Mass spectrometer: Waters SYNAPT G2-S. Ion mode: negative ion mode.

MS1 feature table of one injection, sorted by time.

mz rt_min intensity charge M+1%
423.274 7.06 1.9e3 1 18
257.175 7.06 1.2e3 - -
471.309 7.06 1.1e3 - -
677.351 7.06 9.1e2 - -
708.216 7.06 8.9e2 - -
491.260 7.06 7.8e2 - -
802.200 7.06 5.5e2 - -
271.155 7.06 5.1e2 - -
566.275 7.07 3.9e3 - -
267.113 7.07 1.9e3 - -
253.098 7.07 1.8e3 - -
332.636 7.07 1.4e3 - -
271.109 7.07 1.3e3 - -
301.119 7.07 1.1e3 - -
359.184 7.07 7.9e2 - -
331.126 7.09 4.2e2 - -
271.061 7.11 4.7e3 - -
564.259 7.11 2.9e3 1 37
464.181 7.11 1.5e3 - -
510.288 7.11 1.4e3 1 41
578.240 7.11 8.9e2 1 26
501.289 7.11 7.7e2 - -
405.263 7.11 4.9e2 - -
634.261 7.12 9.9e2 - -
632.247 7.12 7.6e2 - -
600.219 7.12 5.2e2 - -
503.335 7.12 5.2e2 - -
401.217 7.12 5.1e2 - -
333.140 7.12 4.7e2 - -
770.234 7.12 4.3e2 1 58
394.886 7.14 4.5e3 1 22
687.256 7.14 1.9e3 1 41
703.251 7.14 1.3e3 - -
545.258 7.14 8.7e2 - -
233.967 7.14 7.0e2 - -
398.883 7.14 5.9e2 - -
403.088 7.14 4.7e2 - -
224.940 7.14 4.4e2 - -
715.327 7.17 2.3e3 1 38
471.310 7.17 1.4e3 - -
181.974 7.17 1.2e3 - -
378.917 7.17 9.2e2 - -
150.002 7.17 8.2e2 - -
485.221 7.17 5.8e2 - -
702.251 7.17 5.0e2 - -
450.881 7.17 5.0e2 - -
421.257 7.17 4.8e2 - -
532.300 7.17 4.7e2 - -
555.293 7.19 2.8e3 1 31
271.625 7.19 2.8e3 2 32
566.239 7.19 2.0e3 1 43
494.256 7.19 1.5e3 - -
384.934 7.19 1.3e3 - -
677.350 7.19 1.2e3 1 53
345.169 7.19 5.0e2 - -
475.160 7.19 4.6e2 - -
634.226 7.19 4.5e2 - -
554.314 7.20 2.6e3 1 26
637.318 7.20 1.7e3 - -
563.285 7.20 1.5e3 - -
407.279 7.20 1.1e3 - -
310.930 7.20 1.0e3 - -
480.176 7.20 4.3e2 - -
265.875 7.20 4.3e2 - -
180.973 7.22 1.7e3 - -
501.320 7.22 1.2e3 1 28
263.878 7.22 5.1e2 - -
657.244 7.22 4.9e2 1 38
369.228 7.22 4.4e2 - -
481.314 7.22 4.3e2 - -
429.188 7.24 4.5e3 - -
497.174 7.24 9.5e2 - -
661.320 7.24 8.8e2 - -
224.938 7.24 5.5e2 - -
150.916 7.24 5.1e2 - -
248.960 7.26 4.1e3 - -
663.339 7.26 8.0e2 1 52
446.904 7.26 6.8e2 - -
529.280 7.26 6.7e2 - -
588.896 7.26 5.9e2 - -
318.131 7.26 5.4e2 - -
172.958 7.26 4.7e2 - -
304.913 7.26 4.7e2 - -
530.285 7.26 4.5e2 - -
528.298 7.27 3.4e3 - -
332.135 7.27 3.4e3 - -
316.947 7.27 2.5e3 - -
349.201 7.27 1.9e3 - -
242.943 7.27 1.7e3 - -
452.921 7.27 1.0e3 - -
413.218 7.27 7.8e2 - -
596.285 7.27 7.0e2 - -
495.260 7.27 6.2e2 - -
417.189 7.27 5.8e2 - -
235.101 7.27 4.8e2 - -
521.310 7.29 1.9e3 - -
130.966 7.29 1.8e3 - -
227.129 7.29 1.3e3 - -
329.113 7.29 6.8e2 - -
295.117 7.29 6.7e2 - -
